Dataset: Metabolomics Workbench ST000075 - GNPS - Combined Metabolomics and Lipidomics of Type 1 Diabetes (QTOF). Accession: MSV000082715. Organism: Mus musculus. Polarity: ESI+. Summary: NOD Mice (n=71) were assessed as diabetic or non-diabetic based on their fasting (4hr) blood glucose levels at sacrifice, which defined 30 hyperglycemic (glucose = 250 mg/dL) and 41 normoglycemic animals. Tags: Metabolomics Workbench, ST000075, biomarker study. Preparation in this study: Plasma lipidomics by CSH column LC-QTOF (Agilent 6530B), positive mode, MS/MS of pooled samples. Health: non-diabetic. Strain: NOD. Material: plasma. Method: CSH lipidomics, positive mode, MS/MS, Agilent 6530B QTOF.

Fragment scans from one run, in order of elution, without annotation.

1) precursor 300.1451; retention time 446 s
{"mzs": [47.978, 77.040, 78.035, 80.048, 93.058, 106.066, 106.140, 118.912, 121.102, 124.040, 147.058, 153.166, 172.178, 183.014, 249.734, 267.129, 270.087, 282.136, 300.144], "intensities": [1, 7, 2, 11, 4, 100, 3, 1, 7, 2, 3, 2, 3, 6, 2, 2, 5, 3, 12]}

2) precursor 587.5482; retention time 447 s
{"mzs": [58.064, 66.912, 102.916, 163.964, 184.086, 200.909, 203.179, 228.258, 233.223, 270.320, 289.743, 292.950, 328.330, 373.687, 420.167, 435.514, 446.380, 461.186, 495.937, 500.758, 572.414, 587.547], "intensities": [11, 2, 2, 2, 9, 3, 6, 2, 3, 2, 2, 2, 6, 3, 3, 2, 3, 2, 2, 4, 6, 100]}

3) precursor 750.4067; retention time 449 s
{"mzs": [94.124, 217.161, 217.244, 353.948, 429.088, 429.481, 532.296, 640.153, 652.128, 693.340, 694.193, 709.382, 709.503, 709.610, 710.089, 710.390, 711.249, 712.976, 713.503, 717.034, 717.611, 736.669], "intensities": [27, 28, 3, 2, 2, 2, 1, 2, 1, 2, 5, 100, 2, 1, 2, 12, 1, 1, 5, 2, 3, 3]}

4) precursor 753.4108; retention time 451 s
{"mzs": [164.107, 189.095, 309.307, 369.367, 457.137, 457.960, 514.697, 535.891, 593.098, 640.065, 693.424, 709.382, 709.902, 711.377, 711.832, 712.037, 712.372, 712.518, 712.713, 713.379, 713.461, 722.374], "intensities": [34, 15, 5, 12, 4, 4, 4, 11, 4, 10, 4, 52, 6, 32, 4, 13, 100, 4, 4, 11, 4, 7]}

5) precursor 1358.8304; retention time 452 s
{"mzs": [91.901, 131.915, 137.872, 322.093, 500.220, 589.493, 626.933, 702.312, 709.367, 709.473, 710.371, 711.377, 711.480, 712.376, 716.882, 800.156, 870.941, 905.759, 963.842, 1040.810, 1126.352, 1135.104], "intensities": [4, 4, 6, 4, 8, 8, 9, 9, 14, 5, 10, 100, 8, 28, 4, 18, 8, 4, 8, 4, 4, 6]}

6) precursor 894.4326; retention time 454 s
{"mzs": [92.904, 177.150, 248.855, 304.234, 312.689, 376.820, 399.378, 424.461, 428.161, 430.741, 452.177, 475.864, 507.890, 518.929, 586.791, 606.362, 624.914, 668.484, 709.373, 710.360, 871.812, 894.435], "intensities": [4, 7, 5, 3, 4, 5, 3, 3, 6, 16, 4, 3, 3, 4, 6, 4, 11, 11, 56, 30, 11, 100]}

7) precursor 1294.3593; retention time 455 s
{"mzs": [147.077, 261.173, 281.054, 294.190, 295.103, 341.011, 355.069, 358.219, 369.115, 371.103, 372.096, 415.046, 429.095, 430.094, 445.123, 446.122, 503.122, 578.153, 886.416, 949.186, 1044.741, 1183.567], "intensities": [13, 11, 93, 13, 12, 11, 84, 11, 23, 100, 53, 17, 30, 63, 19, 14, 22, 15, 18, 11, 13, 11]}

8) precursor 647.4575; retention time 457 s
{"mzs": [99.884, 119.063, 194.120, 229.814, 257.908, 280.023, 282.273, 322.867, 323.798, 341.033, 365.316, 366.207, 386.170, 388.034, 418.419, 426.074, 441.281, 504.841, 533.643, 567.212, 572.199, 647.449], "intensities": [31, 7, 8, 14, 9, 11, 26, 7, 29, 8, 21, 33, 11, 16, 11, 8, 39, 7, 9, 8, 9, 100]}

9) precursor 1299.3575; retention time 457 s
{"mzs": [211.750, 266.993, 281.065, 283.056, 297.074, 341.014, 355.076, 357.064, 358.061, 371.089, 372.107, 373.087, 429.077, 429.140, 431.071, 432.094, 445.109, 446.116, 447.121, 503.099, 584.740, 629.649], "intensities": [25, 25, 23, 47, 27, 48, 82, 38, 25, 42, 55, 23, 58, 23, 29, 100, 39, 31, 48, 28, 37, 23]}

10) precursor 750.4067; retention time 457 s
{"mzs": [45.060, 201.112, 223.064, 245.065, 247.271, 276.260, 312.009, 313.034, 381.197, 386.904, 429.100, 453.967, 482.016, 541.828, 625.276, 635.428, 648.980, 709.375, 709.449, 710.818, 725.907, 732.396], "intensities": [6, 6, 14, 27, 7, 6, 10, 7, 7, 7, 10, 7, 8, 6, 16, 8, 6, 100, 21, 15, 9, 28]}

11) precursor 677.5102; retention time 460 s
{"mzs": [48.014, 133.915, 193.904, 216.930, 234.207, 252.127, 280.742, 298.090, 299.276, 347.748, 356.069, 368.365, 397.048, 406.987, 462.432, 474.075, 484.415, 488.356, 579.832, 627.129, 636.391, 660.465], "intensities": [26, 26, 20, 20, 18, 18, 20, 23, 18, 18, 64, 31, 21, 20, 24, 51, 36, 100, 20, 18, 20, 35]}

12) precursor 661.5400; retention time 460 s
{"mzs": [63.998, 70.064, 187.118, 188.890, 249.308, 317.943, 350.808, 399.180, 432.892, 436.977, 439.362, 461.359, 461.565, 463.990, 483.511, 518.346, 518.561, 573.164, 586.532, 623.280, 630.442, 661.537], "intensities": [4, 3, 3, 3, 5, 3, 5, 3, 3, 3, 10, 23, 4, 9, 3, 35, 3, 3, 7, 3, 3, 100]}

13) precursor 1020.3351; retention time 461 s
{"mzs": [135.064, 197.076, 207.033, 208.042, 221.075, 269.051, 281.045, 283.096, 341.013, 345.105, 346.110, 355.067, 357.113, 388.011, 411.263, 417.075, 419.140, 487.150, 493.152, 603.821, 749.845, 1003.581], "intensities": [81, 26, 19, 16, 17, 47, 50, 72, 49, 86, 29, 36, 94, 25, 22, 47, 100, 13, 13, 17, 19, 14]}

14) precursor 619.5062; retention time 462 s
{"mzs": [195.909, 207.103, 224.136, 251.164, 251.232, 264.105, 305.057, 385.347, 435.429, 441.479, 443.195, 447.461, 452.726, 453.545, 480.768, 483.707, 572.711, 588.333, 613.869, 619.506], "intensities": [5, 4, 4, 81, 4, 6, 6, 4, 4, 4, 4, 5, 4, 4, 4, 4, 4, 5, 4, 100]}

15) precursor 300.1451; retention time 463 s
{"mzs": [45.037, 51.024, 77.042, 77.069, 78.049, 93.057, 101.933, 106.067, 106.122, 116.106, 152.053, 161.108, 208.061, 212.989, 230.793, 248.746], "intensities": [20, 13, 44, 7, 5, 45, 8, 100, 5, 3, 2, 3, 25, 2, 4, 2]}

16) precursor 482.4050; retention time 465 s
{"mzs": [45.035, 89.060, 112.975, 133.082, 135.109, 189.222, 206.220, 223.067, 229.980, 240.775, 316.254, 351.827, 353.238, 377.820, 405.945, 446.235, 447.348, 449.091, 464.400], "intensities": [63, 100, 6, 59, 8, 6, 4, 17, 5, 9, 4, 24, 5, 5, 5, 13, 13, 4, 11]}

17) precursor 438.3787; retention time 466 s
{"mzs": [45.035, 71.057, 76.880, 89.056, 89.078, 89.110, 89.988, 113.923, 127.143, 147.163, 197.093, 230.189, 237.750, 253.160, 310.337, 363.709, 427.861], "intensities": [100, 7, 17, 42, 11, 3, 3, 3, 4, 3, 3, 4, 3, 6, 3, 4, 3]}

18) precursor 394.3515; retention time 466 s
{"mzs": [43.052, 45.036, 74.081, 89.055, 221.169, 256.175, 290.959, 297.307, 315.917, 318.393, 344.678, 361.684, 379.003], "intensities": [7, 100, 2, 15, 6, 2, 9, 2, 2, 3, 4, 2, 2]}

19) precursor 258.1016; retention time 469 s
{"mzs": [93.060, 93.087, 94.025, 97.977, 106.070, 133.011, 142.812, 144.044, 145.004, 166.024, 166.062, 171.086, 182.876], "intensities": [100, 15, 8, 13, 84, 23, 8, 7, 17, 22, 21, 7, 7]}

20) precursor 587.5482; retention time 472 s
{"mzs": [56.020, 80.943, 100.869, 209.142, 225.120, 227.955, 248.859, 263.247, 265.236, 320.069, 327.269, 363.184, 386.465, 425.047, 432.520, 435.394, 474.355, 502.468, 516.159, 525.479, 536.518, 587.548], "intensities": [3, 27, 3, 2, 3, 4, 4, 3, 3, 3, 3, 3, 3, 3, 14, 3, 3, 5, 3, 3, 4, 100]}

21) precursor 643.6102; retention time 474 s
{"mzs": [54.916, 111.970, 118.037, 122.061, 169.058, 173.801, 179.020, 188.977, 216.888, 288.983, 353.125, 361.016, 361.868, 392.267, 430.219, 481.551, 509.485, 543.544, 544.250, 568.020, 624.472, 643.610], "intensities": [7, 5, 8, 8, 35, 5, 6, 6, 5, 7, 5, 7, 7, 10, 7, 6, 7, 14, 7, 6, 6, 100]}

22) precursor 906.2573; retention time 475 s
{"mzs": [73.046, 93.050, 221.100, 264.962, 281.053, 295.104, 295.157, 304.738, 341.017, 342.040, 355.069, 356.093, 429.092, 429.843, 430.077, 489.046, 702.838, 723.639, 773.349, 827.058, 888.688, 906.252], "intensities": [18, 13, 18, 8, 49, 33, 5, 5, 51, 6, 85, 5, 100, 10, 5, 7, 8, 7, 5, 6, 8, 31]}

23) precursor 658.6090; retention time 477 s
{"mzs": [53.018, 65.994, 90.064, 96.979, 113.128, 117.956, 120.874, 133.093, 167.016, 177.108, 244.165, 258.913, 304.265, 322.774, 355.917, 362.207, 440.369, 458.981, 473.866, 587.124, 620.845, 658.612], "intensities": [3, 5, 19, 6, 12, 8, 3, 7, 5, 11, 3, 4, 4, 8, 6, 5, 9, 8, 4, 9, 4, 100]}

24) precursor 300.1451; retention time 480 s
{"mzs": [80.055, 80.092, 89.058, 89.075, 93.058, 106.066, 108.080, 168.056, 183.012, 187.054, 204.894, 208.061, 241.109, 279.866], "intensities": [35, 6, 15, 6, 100, 92, 25, 6, 13, 3, 4, 11, 3, 3]}

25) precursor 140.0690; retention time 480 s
{"mzs": [56.047, 63.033, 101.129, 117.837, 138.095], "intensities": [100, 8, 8, 8, 9]}

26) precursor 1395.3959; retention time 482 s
{"mzs": [45.044, 94.050, 155.107, 175.053, 279.849, 281.048, 313.298, 451.332, 673.454, 692.972, 700.614, 714.880, 812.113, 966.798, 980.900, 986.600, 998.186, 1054.105, 1071.026, 1162.986, 1190.771, 1190.888], "intensities": [100, 6, 10, 6, 6, 58, 6, 44, 6, 10, 20, 15, 6, 12, 6, 20, 16, 8, 34, 7, 25, 7]}

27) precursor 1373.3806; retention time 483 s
{"mzs": [222.083, 223.067, 229.893, 258.045, 284.047, 295.103, 296.098, 341.324, 356.072, 358.065, 371.114, 373.109, 374.105, 404.808, 429.096, 432.093, 446.092, 447.123, 504.094, 505.106, 513.550, 684.500], "intensities": [21, 46, 20, 43, 20, 52, 55, 37, 100, 25, 28, 40, 35, 86, 82, 46, 22, 67, 35, 32, 36, 26]}

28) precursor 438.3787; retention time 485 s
{"mzs": [49.898, 87.096, 89.059, 105.112, 120.962, 126.981, 153.116, 159.145, 185.902, 195.115, 289.011, 327.752, 337.816, 357.063, 384.164, 395.813, 436.531], "intensities": [5, 10, 100, 6, 40, 8, 6, 7, 6, 53, 7, 13, 7, 5, 7, 5, 17]}

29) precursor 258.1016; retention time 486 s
{"mzs": [78.032, 93.058, 93.092, 106.063, 107.061, 107.078, 110.848, 186.052, 186.129, 219.870, 251.116], "intensities": [11, 100, 14, 82, 11, 8, 6, 20, 6, 5, 5]}

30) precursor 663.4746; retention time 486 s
{"mzs": [128.098, 133.080, 143.892, 162.870, 166.208, 193.126, 216.956, 221.156, 233.864, 244.273, 272.261, 285.963, 338.027, 362.382, 403.241, 439.214, 551.336, 607.409, 608.099, 609.391, 616.758, 663.473], "intensities": [11, 21, 20, 12, 9, 20, 8, 8, 11, 9, 100, 9, 8, 12, 62, 41, 29, 25, 8, 9, 28, 13]}
